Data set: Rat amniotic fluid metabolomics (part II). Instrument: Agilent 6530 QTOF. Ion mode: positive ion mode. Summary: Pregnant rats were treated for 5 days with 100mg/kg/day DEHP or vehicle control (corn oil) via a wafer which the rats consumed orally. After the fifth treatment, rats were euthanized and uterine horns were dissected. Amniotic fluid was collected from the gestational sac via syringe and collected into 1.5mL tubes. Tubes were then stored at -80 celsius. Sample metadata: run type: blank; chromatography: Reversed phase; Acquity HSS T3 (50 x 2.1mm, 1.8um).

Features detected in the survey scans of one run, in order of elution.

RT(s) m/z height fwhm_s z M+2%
1622 182.972 3.7e3 51 1 -
1623 127.964 8.6e3 8 - -
1623 631.527 7.5e3 7 1 15
1623 632.529 3.6e3 8 1 -
1623 656.595 9.2e3 7 1 16
1623 185.108 4.1e3 5 - -
1625 944.740 5.9e3 39 - -
1627 943.737 8.2e3 98 - -
1629 140.995 1.9e4 139 - -
1629 174.957 1.2e4 133 - -
1631 835.668 4.1e3 8 - -
1631 144.978 4.1e3 11 - -
1631 834.677 5.3e3 7 - -
1632 158.012 6.3e3 139 - -
1632 185.110 4.3e3 9 - -
1633 457.819 9.7e3 9 - -
1633 898.668 8.4e3 9 1 25
1633 98.962 5.1e3 139 - -
1634 127.980 6.2e3 10 - -
1634 876.685 1.3e4 9 1 -
1634 458.321 5.8e3 9 2 -
1635 147.955 3.8e3 30 - -
1636 144.979 4.5e3 75 - -
1637 631.529 1.7e4 7 1 14
1637 159.983 4.2e3 135 - -
1637 669.545 2.5e4 9 1 -
1638 185.111 4.4e3 26 - -
1639 211.933 4.7e3 134 - -
1639 727.564 2.2e4 16 1 14
1639 644.594 1.1e4 7 1 13
1639 671.568 6.7e3 14 - -
1640 142.991 7.8e3 139 - -
1640 127.979 5.9e3 4 - -
1641 127.957 9.5e3 15 - -
1643 573.429 9.9e3 7 1 -
1645 337.107 4.9e3 59 - -
1645 751.566 4.7e3 30 - -
1646 138.972 4.1e3 135 - -
1647 272.946 3.8e3 51 - -
1648 633.508 9.2e3 8 1 12
